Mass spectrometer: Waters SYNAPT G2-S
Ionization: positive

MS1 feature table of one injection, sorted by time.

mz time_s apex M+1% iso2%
351.249 568 3.6e2 - -
221.114 568 3.2e2 - -
232.169 568 2.9e2 - -
467.296 568 2.8e2 - -
327.228 573 2.1e3 - -
371.254 573 1.9e3 - -
301.074 573 1.9e3 - -
383.275 573 1.2e3 - -
236.166 573 1.2e3 - -
152.021 573 5.7e2 - -
320.863 573 5.2e2 - -
349.181 573 3.9e2 - -
614.479 573 3.6e2 - -
307.186 573 3.3e2 - -
365.103 573 3.2e2 - -
577.245 573 3.0e2 - -
359.200 573 2.6e2 - -
389.264 573 2.6e2 - -
361.243 573 2.4e2 - -
165.047 573 2.4e2 - -
337.233 576 3.8e3 - -
487.358 576 3.6e3 - -
329.222 576 2.4e3 - -
171.149 576 2.3e3 - -
132.077 576 1.2e3 - -
261.109 576 1.1e3 - -
531.382 576 9.8e2 - -
471.326 576 7.0e2 - -
162.112 576 6.9e2 - -
339.248 576 4.8e2 - -
241.177 576 4.0e2 - -
229.067 576 2.9e2 - -
401.140 576 2.8e2 - -
188.117 576 2.1e2 - -
676.768 576 1.9e2 - -
184.888 581 2.0e3 - -
270.278 581 7.1e2 - -
136.087 581 6.2e2 - -
271.149 581 5.7e2 - -
284.292 581 5.6e2 - -
204.123 581 5.1e2 - -
336.835 581 4.6e2 - -
304.299 581 4.2e2 - -
449.198 581 4.1e2 - -
353.208 581 3.7e2 - -
245.135 581 3.6e2 - -
566.882 581 3.2e2 - -
515.351 581 3.1e2 - -
335.253 581 2.4e2 - -
282.220 584 2.3e3 - -
114.066 584 1.7e3 - -
122.924 584 8.0e2 - -
427.302 584 5.2e2 - -
185.888 584 4.2e2 - -
313.160 584 3.5e2 - -
236.996 584 3.2e2 - -
259.152 584 2.9e2 - -
326.886 584 2.7e2 - -
362.149 584 2.6e2 - -
286.952 584 2.5e2 - -
152.071 584 2.5e2 - -
273.166 588 2.5e3 - -
375.212 588 1.2e3 - -
268.850 588 7.5e2 - -
137.071 588 6.6e2 - -
226.158 588 4.9e2 - -
610.183 588 4.6e2 - -
634.870 588 3.7e2 - -
259.094 588 3.5e2 - -
472.808 588 3.0e2 - -
155.154 588 2.7e2 - -
308.206 588 2.7e2 - -
156.079 588 2.1e2 - -
230.143 592 1.2e3 - -
501.374 592 1.1e3 - -
218.108 592 7.8e2 - -
252.875 592 6.1e2 - -
216.837 592 6.1e2 - -
120.081 592 3.5e2 - -
181.108 592 3.0e2 - -
400.216 592 3.0e2 - -
380.898 592 2.0e2 - -
413.319 596 1.9e3 41 -
457.346 596 1.0e3 - -
258.277 596 4.8e2 - -
166.109 596 3.7e2 - -
151.122 596 3.2e2 - -
221.075 596 3.1e2 - -
127.086 596 2.6e2 - -
163.122 596 2.4e2 - -
609.259 596 2.3e2 - -
750.775 596 2.1e2 - -
219.122 596 1.7e2 - -
230.247 601 1.1e3 - -
200.862 601 1.1e3 - -
261.130 601 1.0e3 - -
271.187 601 9.0e2 - -
224.029 601 7.2e2 - -
289.124 601 6.3e2 - -
285.130 601 4.5e2 - -
190.108 601 3.9e2 - -
153.113 601 3.9e2 - -
293.173 601 3.8e2 - -
122.071 601 3.6e2 - -
191.129 601 3.5e2 - -
360.360 601 3.1e2 - -
192.137 601 3.1e2 - -
338.340 601 2.7e2 - -
347.131 601 2.6e2 - -
495.328 601 2.3e2 - -
329.208 601 2.1e2 - -
317.135 601 1.8e2 - -
215.125 604 3.4e3 - -
317.119 604 2.0e3 - -
301.161 604 8.8e2 - -
231.121 604 7.1e2 - -
176.118 604 6.5e2 - -
206.127 604 3.2e2 - -
343.170 604 2.9e2 - -
172.152 604 2.6e2 - -
281.076 604 2.3e2 - -
205.143 604 2.2e2 - -
255.057 604 1.8e2 - -
315.176 609 9.5e2 - -
207.110 609 7.9e2 - -
236.171 609 5.1e2 - -
329.230 609 3.9e2 - -
329.190 609 3.8e2 - -
272.152 609 3.6e2 - -
684.198 609 2.3e2 - -
177.102 609 2.0e2 - -
360.242 612 9.7e2 - -
162.102 612 7.7e2 - -
427.337 612 7.6e2 - -
136.048 612 6.1e2 - -
285.202 612 4.7e2 - -
259.114 612 4.3e2 - -
153.102 612 4.2e2 - -
179.118 612 3.0e2 - -
274.097 612 2.7e2 - -
299.180 612 2.6e2 - -
201.864 612 2.3e2 - -
200.184 612 2.2e2 - -
488.870 612 1.8e2 - -
291.190 612 1.7e2 - -
274.168 616 5.7e2 - -
175.132 616 5.6e2 - -
370.867 616 3.3e2 - -
218.919 616 3.0e2 - -
207.096 616 2.6e2 - -
231.146 616 2.5e2 - -
504.846 616 2.5e2 - -
164.081 616 2.0e2 - -
194.129 620 5.2e2 - -
329.192 620 3.8e2 - -
383.124 620 3.8e2 - -
342.268 620 2.8e2 - -
376.215 620 2.6e2 - -
180.066 620 1.8e2 - -
405.172 624 7.0e2 - -
367.152 624 5.6e2 - -
148.112 624 4.8e2 - -
154.097 624 4.2e2 - -
246.206 624 3.6e2 - -
180.101 624 3.4e2 - -
413.324 624 3.1e2 - -
349.181 624 2.9e2 - -
173.106 624 2.0e2 - -
157.083 624 1.7e2 - -
524.356 628 1.6e3 - -
174.081 628 6.4e2 - -
149.107 628 5.0e2 - -
167.089 628 4.9e2 - -
150.976 628 4.3e2 - -
175.123 628 3.9e2 - -
203.129 628 3.2e2 - -
172.112 628 2.5e2 - -
258.139 628 2.4e2 - -
303.141 628 1.9e2 - -
259.152 628 1.9e2 - -
331.208 632 8.5e2 - -
566.885 632 5.7e2 - -
187.095 632 4.5e2 - -
786.819 632 3.5e2 - -
333.148 632 3.4e2 - -
705.506 632 3.2e2 - -
100.075 632 2.9e2 - -
818.758 632 2.5e2 - -
345.185 632 1.9e2 - -
116.053 632 1.7e2 - -
409.268 637 2.5e3 - -
429.237 637 1.5e3 24 -
361.145 637 1.2e3 - -
257.098 637 3.7e2 - -
270.978 637 3.5e2 - -
176.081 637 3.2e2 - -
216.834 637 2.5e2 - -
149.023 637 2.4e2 - -
162.127 637 2.1e2 - -
642.813 637 1.9e2 - -
138.102 640 1.1e3 - -
333.092 640 5.8e2 - -
377.119 640 5.4e2 - -
207.123 640 4.7e2 - -
303.103 640 4.4e2 - -
136.021 640 4.1e2 - -
201.110 640 3.9e2 - -
267.097 640 3.6e2 - -
141.065 640 3.2e2 - -
152.081 640 3.1e2 - -
208.132 640 3.0e2 - -
359.203 640 2.5e2 - -
444.242 640 2.5e2 - -
231.250 640 2.5e2 - -
329.155 640 2.0e2 - -
355.285 643 4.0e2 - -
114.091 643 3.8e2 - -
274.872 643 3.2e2 - -
226.155 643 2.6e2 - -
588.805 643 2.4e2 - -
352.100 643 2.1e2 - -
285.290 643 1.9e2 - -
240.003 643 1.8e2 - -
405.169 648 6.1e2 - -
336.837 648 3.4e2 - -
164.106 648 3.0e2 - -
338.340 652 2.0e3 - -
357.146 652 9.9e2 - -
248.869 652 5.4e2 - -
152.107 652 2.6e2 - -
179.127 652 2.5e2 - -
286.950 652 2.4e2 - -
269.134 652 2.2e2 - -
214.113 652 1.9e2 - -
144.080 656 6.4e2 - -
579.920 656 6.1e2 - -
368.866 656 5.2e2 - -
373.119 656 4.7e2 - -
373.218 656 4.0e2 - -
838.836 656 2.8e2 - -
422.879 656 2.5e2 - -
388.392 656 2.3e2 - -
210.084 656 1.6e2 - -
457.268 660 2.7e3 19 10
441.295 660 2.6e3 35 -
650.846 660 6.0e2 - -
216.126 660 5.7e2 - -
153.113 660 3.8e2 - -
191.028 660 3.8e2 - -
189.050 660 3.1e2 - -
237.170 660 2.7e2 - -
273.130 660 2.5e2 - -
124.923 660 1.8e2 - -
430.911 664 1.3e3 - -
245.099 664 1.0e3 - -
233.078 664 6.6e2 - -
355.152 664 6.1e2 - -
152.118 664 6.0e2 - -
156.080 664 3.7e2 - -
287.145 664 3.7e2 - -
634.873 664 3.2e2 - -
244.923 664 3.0e2 - -
271.166 664 2.6e2 - -
130.159 664 2.2e2 - -
682.798 664 2.1e2 - -
593.215 664 1.8e2 - -
168.138 664 1.7e2 - -
218.107 668 8.2e2 - -
187.094 668 5.5e2 - -
666.822 668 4.4e2 - -
520.818 668 3.3e2 - -
770.847 668 3.0e2 - -
400.213 668 2.8e2 - -
174.089 668 2.7e2 - -
684.196 668 2.5e2 - -
249.144 668 1.7e2 - -
164.118 671 6.8e2 - -
133.076 671 4.6e2 - -
421.144 671 3.7e2 - -
165.047 671 3.3e2 - -
692.827 671 2.4e2 - -
259.150 671 2.4e2 - -
175.097 671 2.3e2 - -
166.134 671 2.3e2 - -
123.100 671 2.1e2 - -
611.417 676 9.7e2 - -
608.943 676 8.3e2 - -
215.088 676 6.7e2 - -
139.123 676 4.3e2 - -
293.171 676 3.2e2 - -
287.148 676 2.3e2 - -
207.126 676 2.1e2 - -
185.114 679 5.0e2 - -
165.138 679 3.4e2 - -
398.239 679 2.5e2 - -
235.130 679 2.1e2 - -
259.093 679 1.9e2 - -
303.106 679 1.9e2 - -
327.380 679 1.7e2 - -
221.162 684 3.5e2 - -
250.178 684 3.3e2 - -
126.090 684 3.3e2 - -
135.092 684 3.3e2 - -
197.127 684 1.9e2 - -
239.089 688 5.3e2 - -
410.847 688 3.9e2 - -
192.137 688 3.6e2 - -
343.171 688 3.0e2 - -
178.097 688 2.1e2 - -
273.132 688 2.0e2 - -
637.963 692 9.0e2 - -
572.831 692 3.4e2 - -
385.293 692 2.3e2 - -
139.914 692 2.2e2 - -
347.129 692 1.7e2 - -
684.198 696 3.8e3 57 45
705.128 696 1.9e3 - -
706.126 696 1.5e3 - -
707.127 696 1.2e3 - -
640.440 696 9.6e2 - -
139.086 696 5.2e2 - -
229.105 696 4.1e2 - -
113.071 696 2.1e2 - -
283.223 696 2.0e2 - -
446.884 699 1.3e3 - -
247.166 699 7.3e2 - -
139.097 699 6.6e2 - -
165.102 699 4.8e2 - -
682.792 699 4.3e2 - -
216.130 699 3.4e2 - -
533.216 699 3.1e2 - -
155.118 699 3.1e2 - -
289.066 699 2.7e2 - -
786.822 699 2.4e2 - -
140.081 699 2.4e2 - -
251.099 699 1.7e2 - -
631.109 704 2.3e3 - -
224.028 704 5.4e2 - -
218.111 704 4.0e2 - -
269.135 704 3.6e2 - -
289.153 704 3.4e2 - -
400.215 704 3.2e2 - -
174.101 704 3.0e2 - -
354.893 704 2.5e2 - -
126.085 704 2.4e2 - -
758.216 707 6.0e2 - -
781.143 707 3.9e2 - -
160.088 707 3.2e2 - -
141.102 707 3.1e2 - -
485.300 707 3.1e2 - -
614.807 707 2.7e2 - -
792.763 707 2.5e2 - -
243.084 707 2.1e2 - -
759.218 712 5.3e2 - -
305.156 712 4.5e2 - -
135.092 712 3.6e2 - -
724.781 712 3.3e2 - -
285.199 712 3.2e2 - -
318.121 712 2.8e2 - -
167.103 712 2.8e2 - -
360.360 712 2.7e2 - -
750.780 712 2.7e2 - -
123.091 715 1.4e3 - -
582.859 715 6.2e2 - -
666.980 715 4.9e2 - -
449.197 715 4.1e2 - -
780.139 715 3.2e2 - -
205.107 715 3.0e2 - -
216.836 715 2.7e2 - -
386.839 715 1.9e2 - -
227.955 715 1.5e2 - -
243.119 720 1.0e3 - -
111.091 720 1.0e3 - -
271.151 720 8.7e2 26 -
462.858 720 7.4e2 - -
136.112 720 7.3e2 - -
138.091 720 4.3e2 - -
201.112 720 4.0e2 - -
166.121 720 3.3e2 - -
719.522 720 2.7e2 - -
174.102 720 2.6e2 - -
178.158 720 2.5e2 - -
258.138 720 2.3e2 - -
454.827 720 2.2e2 - -
163.098 723 6.2e2 - -
277.104 723 4.0e2 - -
166.108 723 3.9e2 - -
220.108 723 3.2e2 - -
818.764 723 3.0e2 - -
126.102 723 2.9e2 - -
347.129 723 2.2e2 - -
208.131 723 2.2e2 - -
430.242 723 2.2e2 - -
149.070 723 2.1e2 - -
192.175 723 1.9e2 - -
428.369 723 1.8e2 - -
467.202 727 1.5e3 - -
137.107 727 9.7e2 - -
230.139 727 7.2e2 - -
163.122 727 3.8e2 - -
